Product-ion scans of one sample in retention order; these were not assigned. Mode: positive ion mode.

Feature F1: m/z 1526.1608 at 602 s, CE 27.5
m/z 117.101; intensity 20
m/z 125.000; intensity 34
m/z 146.983; intensity 46
m/z 184.074; intensity 999
m/z 185.077; intensity 31
m/z 231.944; intensity 23
m/z 279.263; intensity 20
m/z 300.258; intensity 22
m/z 407.371; intensity 27
m/z 609.748; intensity 29
m/z 731.483; intensity 28
m/z 768.589; intensity 29

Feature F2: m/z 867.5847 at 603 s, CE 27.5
m/z 71.104; intensity 202
m/z 91.951; intensity 999
m/z 108.842; intensity 172
m/z 146.982; intensity 271
m/z 250.909; intensity 205
m/z 321.318; intensity 247

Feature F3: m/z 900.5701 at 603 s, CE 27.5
m/z 86.097; intensity 377
m/z 91.948; intensity 176
m/z 91.954; intensity 276
m/z 128.868; intensity 78
m/z 146.982; intensity 785
m/z 390.806; intensity 96
m/z 541.243; intensity 80
m/z 627.536; intensity 188
m/z 635.644; intensity 88
m/z 649.518; intensity 999
m/z 773.510; intensity 278
m/z 832.584; intensity 207

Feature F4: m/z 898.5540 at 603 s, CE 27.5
m/z 77.926; intensity 117
m/z 86.097; intensity 591
m/z 91.949; intensity 491
m/z 146.982; intensity 576
m/z 212.087; intensity 126
m/z 278.869; intensity 129
m/z 541.179; intensity 165
m/z 647.498; intensity 999
m/z 703.401; intensity 164
m/z 771.502; intensity 375
m/z 830.562; intensity 170

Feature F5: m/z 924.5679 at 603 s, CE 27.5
m/z 86.097; intensity 262
m/z 91.947; intensity 151
m/z 91.954; intensity 558
m/z 146.983; intensity 499
m/z 299.680; intensity 96
m/z 557.483; intensity 106
m/z 673.520; intensity 999
m/z 675.856; intensity 111
m/z 797.510; intensity 195
m/z 856.585; intensity 134
m/z 878.958; intensity 108

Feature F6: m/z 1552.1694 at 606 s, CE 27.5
m/z 125.000; intensity 41
m/z 146.982; intensity 30
m/z 184.074; intensity 999
m/z 198.090; intensity 26
m/z 768.594; intensity 21

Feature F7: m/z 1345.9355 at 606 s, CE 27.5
m/z 151.805; intensity 123
m/z 184.051; intensity 117
m/z 244.027; intensity 147
m/z 495.265; intensity 494
m/z 496.269; intensity 696
m/z 497.275; intensity 409
m/z 551.328; intensity 338
m/z 552.335; intensity 999
m/z 553.337; intensity 602
m/z 607.388; intensity 374
m/z 608.397; intensity 814
m/z 609.399; intensity 668
m/z 664.458; intensity 400
m/z 665.462; intensity 331

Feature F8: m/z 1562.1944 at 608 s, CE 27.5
m/z 125.000; intensity 31
m/z 146.982; intensity 37
m/z 184.074; intensity 999
m/z 185.078; intensity 52
m/z 198.090; intensity 33
m/z 611.501; intensity 46
m/z 731.499; intensity 51
m/z 732.511; intensity 26

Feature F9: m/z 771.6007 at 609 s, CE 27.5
m/z 86.097; intensity 58
m/z 184.074; intensity 999
m/z 185.078; intensity 334
m/z 186.079; intensity 214
m/z 187.082; intensity 32

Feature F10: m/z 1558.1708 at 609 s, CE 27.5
m/z 146.982; intensity 93
m/z 184.074; intensity 999
m/z 185.077; intensity 83
m/z 198.088; intensity 35
m/z 222.932; intensity 30
m/z 440.731; intensity 26
m/z 607.512; intensity 67
m/z 631.813; intensity 27
m/z 649.519; intensity 51
m/z 650.536; intensity 29
m/z 731.506; intensity 150
m/z 757.518; intensity 43
m/z 1085.269; intensity 36
m/z 1431.626; intensity 31

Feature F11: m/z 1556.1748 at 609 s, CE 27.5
m/z 125.000; intensity 25
m/z 146.982; intensity 58
m/z 184.074; intensity 999
m/z 185.077; intensity 23
m/z 649.519; intensity 79
m/z 773.513; intensity 31
m/z 832.576; intensity 24

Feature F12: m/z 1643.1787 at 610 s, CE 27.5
m/z 146.982; intensity 590
m/z 184.073; intensity 339
m/z 444.087; intensity 92
m/z 611.511; intensity 97
m/z 623.503; intensity 112
m/z 627.535; intensity 166
m/z 649.519; intensity 999
m/z 650.524; intensity 593
m/z 757.520; intensity 102
m/z 773.511; intensity 390
m/z 774.519; intensity 196
m/z 832.591; intensity 285
m/z 833.591; intensity 190
m/z 1072.945; intensity 101

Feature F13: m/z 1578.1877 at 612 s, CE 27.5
m/z 125.000; intensity 25
m/z 146.982; intensity 26
m/z 184.074; intensity 999
m/z 198.090; intensity 26
m/z 768.595; intensity 21

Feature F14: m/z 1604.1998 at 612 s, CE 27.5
m/z 125.000; intensity 30
m/z 146.982; intensity 53
m/z 184.074; intensity 999
m/z 198.090; intensity 21
m/z 611.504; intensity 26
m/z 649.519; intensity 51
m/z 773.513; intensity 23
m/z 794.593; intensity 31

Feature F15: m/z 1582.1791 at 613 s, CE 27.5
m/z 125.000; intensity 26
m/z 146.982; intensity 30
m/z 184.074; intensity 999
m/z 772.593; intensity 27

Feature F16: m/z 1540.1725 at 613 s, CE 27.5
m/z 125.001; intensity 28
m/z 146.983; intensity 23
m/z 184.074; intensity 999
m/z 185.078; intensity 21

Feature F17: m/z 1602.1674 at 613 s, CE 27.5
m/z 146.982; intensity 133
m/z 184.074; intensity 999
m/z 198.089; intensity 41
m/z 607.513; intensity 68
m/z 611.506; intensity 68
m/z 633.533; intensity 39
m/z 649.520; intensity 127
m/z 650.529; intensity 73
m/z 731.504; intensity 53
m/z 732.519; intensity 43
m/z 747.240; intensity 35
m/z 757.525; intensity 57
m/z 832.586; intensity 45
m/z 1141.273; intensity 37

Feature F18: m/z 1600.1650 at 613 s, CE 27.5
m/z 146.982; intensity 719
m/z 184.074; intensity 999
m/z 287.339; intensity 102
m/z 393.771; intensity 104
m/z 607.512; intensity 283
m/z 623.506; intensity 303
m/z 633.529; intensity 259
m/z 649.520; intensity 711
m/z 731.502; intensity 498
m/z 745.834; intensity 133
m/z 757.526; intensity 380
m/z 773.513; intensity 233
m/z 790.583; intensity 279
m/z 832.581; intensity 178

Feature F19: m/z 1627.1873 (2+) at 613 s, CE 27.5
m/z 627.539; intensity 193
m/z 633.527; intensity 450
m/z 634.521; intensity 245
m/z 649.520; intensity 999
m/z 650.524; intensity 475
m/z 731.506; intensity 289
m/z 757.520; intensity 838
m/z 758.521; intensity 743
m/z 773.511; intensity 482
m/z 774.518; intensity 300
m/z 816.589; intensity 633
m/z 817.593; intensity 443
m/z 832.589; intensity 715
m/z 833.589; intensity 550

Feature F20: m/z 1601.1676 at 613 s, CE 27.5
m/z 146.983; intensity 637
m/z 184.074; intensity 999
m/z 198.089; intensity 203
m/z 607.512; intensity 222
m/z 611.506; intensity 214
m/z 623.503; intensity 321
m/z 649.519; intensity 574
m/z 650.523; intensity 229
m/z 731.505; intensity 391
m/z 732.509; intensity 269
m/z 757.521; intensity 295
m/z 758.523; intensity 173
m/z 773.505; intensity 234
m/z 832.585; intensity 189

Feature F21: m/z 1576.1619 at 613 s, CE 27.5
m/z 124.999; intensity 22
m/z 146.982; intensity 111
m/z 154.874; intensity 27
m/z 184.074; intensity 999
m/z 185.078; intensity 31
m/z 198.088; intensity 36
m/z 262.097; intensity 27
m/z 617.770; intensity 41
m/z 649.516; intensity 53
m/z 650.521; intensity 47
m/z 731.507; intensity 48
m/z 794.562; intensity 56
m/z 816.583; intensity 45
m/z 985.288; intensity 42

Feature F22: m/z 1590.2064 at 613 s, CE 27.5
m/z 125.000; intensity 35
m/z 146.982; intensity 136
m/z 184.074; intensity 999
m/z 185.077; intensity 61
m/z 198.089; intensity 58
m/z 611.502; intensity 39
m/z 612.509; intensity 29
m/z 623.504; intensity 53
m/z 649.521; intensity 80
m/z 731.504; intensity 47
m/z 773.506; intensity 43
m/z 795.602; intensity 30
m/z 832.585; intensity 42
m/z 1241.650; intensity 30

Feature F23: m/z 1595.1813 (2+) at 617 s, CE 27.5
m/z 262.973; intensity 448
m/z 325.263; intensity 454
m/z 489.373; intensity 511
m/z 673.514; intensity 628
m/z 700.602; intensity 487
m/z 757.521; intensity 714
m/z 784.591; intensity 666
m/z 810.599; intensity 999
m/z 811.604; intensity 761
m/z 834.833; intensity 575
m/z 857.587; intensity 590
m/z 1236.122; intensity 537
m/z 1298.587; intensity 510
m/z 1501.679; intensity 648

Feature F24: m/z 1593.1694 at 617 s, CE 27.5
m/z 125.000; intensity 37
m/z 146.982; intensity 52
m/z 184.074; intensity 999
m/z 185.077; intensity 70
m/z 198.089; intensity 32
m/z 649.519; intensity 35
m/z 667.027; intensity 24
m/z 687.262; intensity 22
m/z 797.495; intensity 29
m/z 811.242; intensity 25

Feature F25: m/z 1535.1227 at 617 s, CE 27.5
m/z 108.384; intensity 40
m/z 184.074; intensity 999
m/z 185.077; intensity 80
m/z 475.767; intensity 47
m/z 624.072; intensity 44
m/z 694.425; intensity 51

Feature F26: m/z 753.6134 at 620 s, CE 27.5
m/z 86.097; intensity 85
m/z 146.982; intensity 42
m/z 184.074; intensity 999
m/z 570.524; intensity 181
m/z 694.517; intensity 55

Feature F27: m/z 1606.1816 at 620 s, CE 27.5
m/z 125.000; intensity 40
m/z 146.982; intensity 23
m/z 184.074; intensity 999
m/z 185.077; intensity 40
m/z 198.089; intensity 30
m/z 673.514; intensity 60
m/z 834.605; intensity 21

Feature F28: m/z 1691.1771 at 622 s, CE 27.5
m/z 146.982; intensity 200
m/z 184.074; intensity 23
m/z 198.089; intensity 41
m/z 513.241; intensity 25
m/z 651.536; intensity 89
m/z 652.540; intensity 57
m/z 673.519; intensity 999
m/z 673.637; intensity 21
m/z 674.522; intensity 471
m/z 797.511; intensity 331
m/z 798.514; intensity 196
m/z 856.586; intensity 209
m/z 857.590; intensity 118

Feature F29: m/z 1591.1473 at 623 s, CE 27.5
m/z 146.982; intensity 864
m/z 184.074; intensity 187
m/z 551.505; intensity 229
m/z 573.486; intensity 452
m/z 574.491; intensity 215
m/z 673.518; intensity 999
m/z 674.522; intensity 817
m/z 697.484; intensity 349
m/z 698.487; intensity 239
m/z 756.555; intensity 417
m/z 757.555; intensity 232
m/z 797.513; intensity 395
m/z 798.517; intensity 313
m/z 856.586; intensity 234

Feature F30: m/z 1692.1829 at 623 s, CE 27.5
m/z 146.982; intensity 300
m/z 198.089; intensity 75
m/z 651.536; intensity 105
m/z 652.540; intensity 104
m/z 653.548; intensity 37
m/z 673.519; intensity 999
m/z 674.522; intensity 926
m/z 675.528; intensity 286
m/z 797.511; intensity 340
m/z 798.515; intensity 303
m/z 799.518; intensity 127
m/z 856.585; intensity 161
m/z 857.591; intensity 203
m/z 858.601; intensity 69

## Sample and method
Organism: Mus musculus
Mass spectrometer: Thermo Q Exactive Orbitrap
Medium: high-fat diet
Material: blood plasma
Treatment: dimethyl fumarate
This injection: sample source: Plasma
Project: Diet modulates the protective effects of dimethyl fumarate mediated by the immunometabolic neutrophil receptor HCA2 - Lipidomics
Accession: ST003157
